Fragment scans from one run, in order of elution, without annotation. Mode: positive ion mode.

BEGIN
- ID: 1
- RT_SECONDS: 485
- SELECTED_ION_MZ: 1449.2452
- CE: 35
# mz, Abundance
130.0494, 6
147.0759, 13
149.6024, 6
149.6127, 10
149.6228, 7
161.0067, 7
161.0160, 9
161.0250, 11
161.0343, 12
161.0435, 9
161.0527, 7
161.0620, 7
161.0711, 5
230.1131, 6
248.1235, 28
270.1443, 11
398.2025, 13
416.2132, 100
417.2162, 20
544.2716, 7
702.3412, 13
703.3415, 6
815.4253, 7
944.4665, 6
1437.9778, 6
1440.6520, 8
1440.8334, 6
1441.2295, 8
1444.1460, 7
1444.3413, 5
1444.5726, 9
1445.3235, 8
1445.4209, 8
1446.3948, 13
1446.5936, 6
END

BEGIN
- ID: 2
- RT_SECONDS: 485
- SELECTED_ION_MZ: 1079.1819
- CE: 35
# mz, Abundance
120.0802, 45
136.0751, 36
147.0758, 23
178.2821, 22
178.2919, 58
248.1231, 27
270.1441, 20
288.1548, 65
398.2025, 16
416.2130, 72
556.2721, 16
574.2822, 18
702.3395, 26
1076.2560, 16
1076.5106, 21
1076.6853, 30
1076.9174, 22
1079.1731, 100
END

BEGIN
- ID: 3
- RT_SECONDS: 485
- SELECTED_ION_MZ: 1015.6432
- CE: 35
# mz, Abundance
120.0803, 71
136.0751, 56
147.0759, 35
178.2892, 100
248.1232, 31
270.1443, 28
288.1549, 88
398.2023, 24
416.2130, 83
556.2712, 23
574.2812, 24
702.3398, 23
1011.2839, 22
1011.5540, 29
1011.7006, 23
1012.2825, 25
END

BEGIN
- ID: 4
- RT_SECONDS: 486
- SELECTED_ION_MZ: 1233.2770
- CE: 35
# mz, Abundance
120.0803, 33
136.0752, 31
137.0208, 18
137.0369, 19
137.0447, 19
147.0758, 24
169.0965, 22
178.2824, 37
178.2924, 67
248.1234, 33
270.1441, 23
288.1549, 83
398.2029, 21
416.2131, 100
417.2155, 19
702.3405, 26
1224.4860, 24
1231.7170, 30
END

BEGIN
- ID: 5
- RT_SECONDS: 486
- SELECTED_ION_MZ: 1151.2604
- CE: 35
# mz, Abundance
120.0803, 33
136.0751, 34
147.0759, 22
178.2870, 100
248.1232, 26
270.1437, 23
288.1550, 70
416.2129, 71
702.3408, 23
1141.6984, 20
1144.1190, 32
1145.8591, 26
1146.9078, 19
1147.2543, 20
1149.3866, 20
1149.7078, 28
END

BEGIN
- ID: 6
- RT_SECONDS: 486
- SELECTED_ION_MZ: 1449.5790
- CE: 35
# mz, Abundance
120.0804, 6
130.0493, 6
147.0758, 13
161.0066, 5
161.0248, 5
161.0435, 7
161.0526, 5
178.2852, 23
178.2949, 6
230.1131, 5
248.1234, 25
270.1440, 12
398.2026, 16
416.2133, 100
417.2167, 19
702.3409, 12
815.4270, 5
944.4656, 8
1434.5728, 7
1442.0089, 6
1444.2714, 9
1444.6666, 6
1445.1847, 6
1445.4463, 13
1445.4769, 13
1446.3237, 6
1446.7233, 6
1447.0660, 5
1447.5630, 6
1447.8500, 11
END

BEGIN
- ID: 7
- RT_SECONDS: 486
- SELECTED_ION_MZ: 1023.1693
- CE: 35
# mz, Abundance
120.0803, 46
136.0752, 33
147.0759, 46
149.5977, 22
149.6070, 36
149.6176, 40
149.6273, 22
248.1234, 36
398.2025, 17
416.2132, 100
417.2161, 19
702.3404, 35
703.3427, 16
1014.6401, 18
1017.1631, 16
1019.1259, 22
1019.8217, 31
1020.2254, 20
1020.5286, 31
1020.6843, 19
1020.7484, 16
1021.1254, 16
END

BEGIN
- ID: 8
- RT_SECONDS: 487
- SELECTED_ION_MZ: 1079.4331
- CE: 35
# mz, Abundance
120.0803, 50
136.0751, 41
147.0759, 23
178.2849, 100
178.2947, 35
248.1236, 28
288.1550, 68
416.2130, 71
702.3398, 34
1074.5585, 25
1075.2314, 21
1075.4138, 25
1075.9030, 21
1076.3098, 32
1077.9210, 94
END

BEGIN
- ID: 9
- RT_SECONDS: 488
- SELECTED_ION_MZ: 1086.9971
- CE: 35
# mz, Abundance
120.0803, 32
130.0494, 17
136.0751, 25
147.0759, 29
178.2837, 54
178.2939, 37
248.1232, 29
416.2131, 100
417.2168, 20
702.3394, 35
1082.3723, 17
1083.5409, 20
1083.8984, 17
1084.3778, 17
1085.4186, 21
END

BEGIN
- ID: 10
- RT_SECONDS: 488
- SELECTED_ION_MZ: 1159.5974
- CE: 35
# mz, Abundance
120.0804, 18
130.0494, 13
136.0751, 19
147.0759, 32
178.2890, 56
248.1234, 36
398.2025, 16
416.2132, 100
417.2162, 18
544.2693, 11
645.3187, 10
684.3296, 11
702.3392, 31
703.3405, 10
815.4236, 12
1154.6614, 12
1155.7815, 12
1156.3569, 14
1156.5355, 11
1156.9229, 19
1157.4751, 12
1159.5875, 32
END

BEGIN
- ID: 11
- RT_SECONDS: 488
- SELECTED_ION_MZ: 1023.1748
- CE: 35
# mz, Abundance
120.0803, 49
130.0493, 19
136.0752, 39
147.0759, 48
178.2880, 77
248.1235, 42
398.2020, 17
416.2133, 100
417.2163, 17
702.3400, 39
703.3442, 15
815.4217, 16
1018.0659, 17
1019.1110, 23
1019.8119, 16
1020.8737, 20
1021.4162, 20
END

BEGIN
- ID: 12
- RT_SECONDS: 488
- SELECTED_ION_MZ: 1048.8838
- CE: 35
# mz, Abundance
120.0803, 48
130.0494, 16
136.0752, 35
147.0759, 39
149.6052, 22
149.6154, 34
149.6253, 21
248.1234, 34
398.2026, 21
416.2132, 100
417.2166, 20
684.3307, 19
702.3406, 41
815.4231, 16
1037.0625, 25
1040.8945, 21
1043.2543, 27
1043.5861, 18
1043.9740, 26
1044.1711, 65
1044.3621, 54
1045.1444, 19
1046.6477, 19
1048.8729, 56
END

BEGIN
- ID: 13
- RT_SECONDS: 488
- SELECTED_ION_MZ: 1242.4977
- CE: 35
# mz, Abundance
120.0802, 14
130.0494, 8
136.0752, 12
138.0214, 8
138.0295, 9
138.0374, 10
138.0453, 9
138.0533, 8
147.0759, 26
178.2853, 38
178.2949, 8
248.1236, 26
270.1442, 12
398.2028, 13
416.2136, 100
417.2167, 19
544.2703, 9
645.3203, 8
684.3326, 9
702.3408, 26
703.3445, 12
815.4270, 13
944.4682, 9
1235.9943, 8
1237.0475, 13
1238.9606, 17
1239.1372, 8
1239.7804, 11
1240.2131, 13
1240.4095, 11
1240.8301, 17
END

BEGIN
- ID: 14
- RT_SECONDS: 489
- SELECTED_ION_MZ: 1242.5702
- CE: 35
# mz, Abundance
120.0803, 15
130.0495, 11
136.0752, 10
138.0376, 9
138.0533, 8
138.0614, 10
147.0760, 25
178.2834, 25
178.2934, 23
248.1236, 39
270.1443, 14
398.2022, 17
416.2133, 100
417.2159, 18
684.3295, 8
702.3401, 25
703.3428, 9
815.4231, 11
944.4689, 11
1235.0840, 13
1235.2509, 15
1235.9216, 12
1237.0052, 9
1238.1664, 9
1239.1189, 15
1239.2865, 15
1239.4265, 11
1240.0565, 13
END

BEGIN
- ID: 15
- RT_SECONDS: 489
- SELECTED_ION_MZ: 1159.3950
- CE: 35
# mz, Abundance
120.0803, 22
130.0493, 13
136.0751, 17
147.0759, 23
178.2824, 20
178.2925, 34
248.1236, 26
398.2032, 15
416.2136, 100
417.2165, 18
702.3413, 25
815.4271, 11
944.4708, 11
1152.8654, 10
1154.6017, 11
1154.7782, 12
1155.2932, 10
1156.4630, 12
1157.4650, 12
1159.3998, 61
END

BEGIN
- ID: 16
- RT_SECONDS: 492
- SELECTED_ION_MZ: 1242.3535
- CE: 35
# mz, Abundance
120.0803, 15
130.0493, 11
136.0753, 12
138.0294, 8
138.0376, 9
138.0453, 10
138.0533, 10
147.0760, 25
149.6039, 15
149.6143, 19
149.6244, 15
248.1236, 34
270.1445, 10
398.2031, 15
416.2138, 100
417.2161, 20
544.2715, 8
645.3218, 9
702.3421, 22
815.4272, 13
944.4691, 14
1235.9740, 9
1237.7205, 12
1238.0409, 10
1238.2837, 11
1239.0029, 11
1239.3491, 20
1240.2039, 16
END

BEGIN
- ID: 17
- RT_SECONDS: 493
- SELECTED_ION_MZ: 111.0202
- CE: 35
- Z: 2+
# mz, Abundance
42.0337, 20
43.0177, 6
55.0540, 3
58.9324, 2
67.9894, 1
75.9351, 9
76.9949, 2
79.4976, 14
85.9432, 1
88.0040, 8
88.5029, 100
91.0056, 3
93.0695, 1
93.9456, 3
95.0488, 1
97.0092, 3
97.5081, 5
99.5119, 2
100.0108, 20
102.9459, 2
113.9633, 2
115.9637, 5
116.9616, 46
133.9742, 3
134.9721, 5
178.2857, 2
END

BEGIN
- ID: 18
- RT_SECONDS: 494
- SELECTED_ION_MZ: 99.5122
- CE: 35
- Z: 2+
# mz, Abundance
42.0337, 17
43.0177, 100
44.0129, 67
55.0176, 21
55.0540, 70
56.0492, 50
58.0285, 54
58.0649, 19
59.0308, 13
68.9943, 11
69.0332, 18
72.0441, 34
72.0805, 28
77.0415, 23
79.0540, 17
81.0697, 10
82.0648, 31
83.0125, 28
83.0853, 12
91.8456, 10
102.6596, 12
149.4751, 12
149.5556, 10
149.5643, 10
149.5732, 16
149.5832, 18
149.5913, 28
149.6007, 52
149.6108, 82
149.6210, 70
149.6308, 39
149.6395, 18
149.6490, 20
149.6577, 12
178.2853, 19
178.2931, 15
END

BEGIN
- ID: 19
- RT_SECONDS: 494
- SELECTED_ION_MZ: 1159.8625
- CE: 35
# mz, Abundance
120.0802, 20
130.0494, 16
136.0751, 19
147.0759, 32
178.2818, 17
178.2916, 53
248.1233, 31
270.1436, 13
398.2020, 16
416.2130, 100
417.2156, 17
645.3180, 14
702.3401, 34
703.3430, 14
1151.6693, 14
1152.9240, 23
1155.2487, 21
1155.4585, 16
1155.6145, 14
1156.6591, 31
1157.0693, 20
1157.3252, 13
1157.9066, 22
1158.1938, 15
1159.8461, 44
END

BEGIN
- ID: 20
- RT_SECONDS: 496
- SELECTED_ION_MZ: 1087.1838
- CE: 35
# mz, Abundance
120.0803, 31
130.0493, 12
136.0751, 23
147.0760, 27
248.1235, 34
270.1444, 11
398.2032, 18
416.2137, 100
417.2164, 17
702.3412, 36
703.3431, 12
815.4273, 11
1076.8992, 12
1077.7777, 12
1083.0592, 14
1083.6080, 15
1083.7386, 11
1084.1959, 11
1084.4282, 23
1084.9745, 11
1085.3225, 22
1087.1873, 49
END

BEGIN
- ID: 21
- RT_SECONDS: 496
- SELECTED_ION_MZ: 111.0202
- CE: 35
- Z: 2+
# mz, Abundance
42.0337, 20
43.0177, 6
55.0540, 3
58.9324, 3
75.9351, 8
76.9949, 1
79.4975, 3
85.9432, 2
88.0040, 5
88.5029, 100
93.0695, 1
93.9456, 3
95.0489, 1
97.0092, 5
97.5081, 15
99.5119, 1
100.0108, 25
102.9459, 1
113.9632, 2
115.9637, 4
116.9615, 44
133.9743, 2
134.9720, 8
157.9879, 2
178.2852, 1
END

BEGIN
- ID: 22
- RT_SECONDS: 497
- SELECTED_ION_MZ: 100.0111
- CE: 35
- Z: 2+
# mz, Abundance
41.0384, 25
43.0177, 100
43.0540, 11
44.0129, 48
44.0211, 10
44.0494, 15
46.1873, 10
50.7255, 22
52.5206, 10
53.9786, 9
55.0176, 29
55.0540, 71
56.0492, 52
58.0285, 49
58.0649, 12
58.7892, 10
63.7908, 10
65.5017, 10
66.8110, 9
68.9945, 15
69.0333, 11
72.0441, 30
72.0804, 17
73.9097, 9
75.9106, 10
79.0539, 12
81.0695, 16
82.0649, 29
82.7381, 10
83.0125, 14
83.0852, 15
87.5509, 10
124.6166, 11
127.3516, 10
130.1074, 10
178.2905, 67
END

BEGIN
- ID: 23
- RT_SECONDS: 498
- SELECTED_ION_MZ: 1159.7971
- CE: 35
# mz, Abundance
120.0804, 23
136.0752, 25
147.0761, 27
178.2895, 16
248.1234, 36
416.2132, 100
417.2167, 20
702.3409, 38
703.3442, 13
815.4252, 14
1137.0143, 13
1152.5890, 13
1153.1005, 12
1153.2693, 14
1154.5271, 14
1154.8334, 14
1156.0502, 16
1156.5956, 18
1156.8342, 18
1157.0537, 14
1157.2152, 13
1158.1802, 12
END

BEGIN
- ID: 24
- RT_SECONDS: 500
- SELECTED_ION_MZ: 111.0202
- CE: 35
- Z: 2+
# mz, Abundance
42.0337, 18
43.0177, 5
55.0540, 2
58.9324, 2
75.9351, 8
76.9949, 2
79.4976, 12
85.9433, 2
88.0040, 6
88.5029, 100
91.0056, 2
93.0695, 1
93.9456, 3
97.0093, 2
97.5082, 6
99.5120, 2
100.0109, 20
102.9459, 2
113.9633, 1
115.9638, 3
116.9616, 48
133.9743, 1
134.9721, 6
END

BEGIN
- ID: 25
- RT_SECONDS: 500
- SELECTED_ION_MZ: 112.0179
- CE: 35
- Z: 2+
# mz, Abundance
42.0337, 18
58.9324, 3
67.9895, 1
75.9351, 9
76.9949, 1
79.4976, 5
85.9433, 2
88.5029, 100
89.0016, 2
89.0046, 4
93.9456, 3
97.5082, 11
100.0109, 21
100.5126, 1
102.9460, 2
116.9616, 48
117.9591, 2
134.9721, 8
149.6002, 1
149.6104, 2
149.6205, 1
157.9881, 1
END

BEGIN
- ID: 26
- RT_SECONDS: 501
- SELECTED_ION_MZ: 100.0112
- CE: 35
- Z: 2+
# mz, Abundance
41.0385, 18
43.0177, 66
44.0129, 69
44.0210, 15
44.0494, 29
47.2110, 14
48.2646, 13
50.7258, 17
52.6147, 16
54.0335, 18
55.0176, 52
55.0540, 100
56.0492, 56
58.0285, 56
58.0649, 19
59.0310, 19
61.1525, 14
68.0260, 14
68.9945, 31
69.0332, 18
72.0442, 58
72.0804, 40
77.0414, 17
78.4102, 17
82.0651, 21
83.0482, 14
83.0851, 16
86.8376, 16
96.7018, 13
163.5387, 13
178.2850, 95
END

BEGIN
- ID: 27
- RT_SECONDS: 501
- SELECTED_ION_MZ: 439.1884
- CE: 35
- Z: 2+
# mz, Abundance
83.0854, 7
127.0353, 28
135.0439, 1
141.0183, 2
175.1117, 3
175.5842, 5
188.5921, 7
194.5920, 5
203.0926, 2
235.1321, 2
263.1277, 2
264.6139, 2
273.6193, 8
274.1207, 3
281.1383, 3
307.6507, 2
308.1358, 43
308.6372, 14
314.1358, 4
321.1436, 1
338.1613, 3
342.1668, 49
342.6682, 22
344.1455, 3
351.1721, 100
351.6735, 43
370.1610, 2
374.1972, 2
392.2083, 6
402.1921, 3
406.2234, 2
421.1494, 3
460.2706, 3
546.2307, 7
547.2340, 2
614.2935, 3
END

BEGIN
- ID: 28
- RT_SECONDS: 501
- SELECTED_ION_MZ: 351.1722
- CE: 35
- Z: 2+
# mz, Abundance
69.0696, 7
70.0397, 59
119.0726, 4
127.0350, 95
128.0383, 6
141.0143, 6
148.0753, 6
153.0506, 4
174.0909, 4
175.5839, 18
176.0855, 4
179.0664, 3
188.5917, 16
189.0932, 4
190.1223, 4
194.5916, 11
203.0923, 8
205.1079, 3
215.0923, 5
273.6188, 12
274.1203, 5
307.6503, 4
308.1353, 68
308.6367, 33
314.1352, 7
338.1606, 8
342.1664, 100
342.6677, 62
344.1448, 6
351.1719, 29
370.1606, 3
392.2076, 12
402.1918, 5
406.2226, 4
460.2702, 4
546.2305, 5
END

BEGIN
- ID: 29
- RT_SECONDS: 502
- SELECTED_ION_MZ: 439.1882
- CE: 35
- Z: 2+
# mz, Abundance
127.0350, 28
128.0384, 6
175.5839, 4
176.0856, 3
188.5917, 4
189.0931, 5
194.5916, 4
195.0932, 3
203.0923, 2
273.6189, 3
274.1204, 6
308.1353, 13
308.6367, 36
309.1382, 10
314.6367, 3
321.6447, 2
338.1594, 2
339.1636, 2
342.1664, 10
342.6678, 53
343.1692, 16
343.6710, 2
344.1449, 2
345.1483, 2
351.1716, 19
351.6731, 100
352.1743, 35
352.6756, 5
392.2073, 4
393.2108, 3
406.2217, 2
407.2257, 2
461.2730, 2
546.2299, 3
547.2332, 6
615.2962, 3
END

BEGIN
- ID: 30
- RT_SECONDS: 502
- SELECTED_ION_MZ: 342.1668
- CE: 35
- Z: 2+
# mz, Abundance
69.0698, 8
70.0399, 63
85.0284, 17
119.0729, 4
127.0353, 100
128.0386, 6
136.0756, 4
141.0146, 7
148.0757, 8
153.0510, 4
162.0911, 3
174.0914, 5
175.5843, 17
176.0859, 3
179.0667, 3
188.5921, 14
190.1225, 4
194.5919, 12
203.0927, 8
205.1084, 3
215.0926, 5
273.6192, 12
274.1207, 5
307.6508, 4
308.1357, 73
308.6371, 32
314.1355, 7
314.6373, 4
338.1607, 6
342.1666, 86
344.1451, 6
370.1610, 3
392.2079, 10
406.2228, 3
460.2701, 4
546.2302, 4
END

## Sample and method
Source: Homo sapiens
MS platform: Thermo Orbitrap Fusion Lumos Tribrid
Study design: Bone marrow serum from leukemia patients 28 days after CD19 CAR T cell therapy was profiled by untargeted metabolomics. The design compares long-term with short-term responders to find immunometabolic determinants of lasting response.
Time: day 28 after CAR T infusion
Method: reversed-phase positive
Material: bone marrow serum
Clinical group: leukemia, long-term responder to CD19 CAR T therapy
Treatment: CD19 CAR T cell therapy
Title: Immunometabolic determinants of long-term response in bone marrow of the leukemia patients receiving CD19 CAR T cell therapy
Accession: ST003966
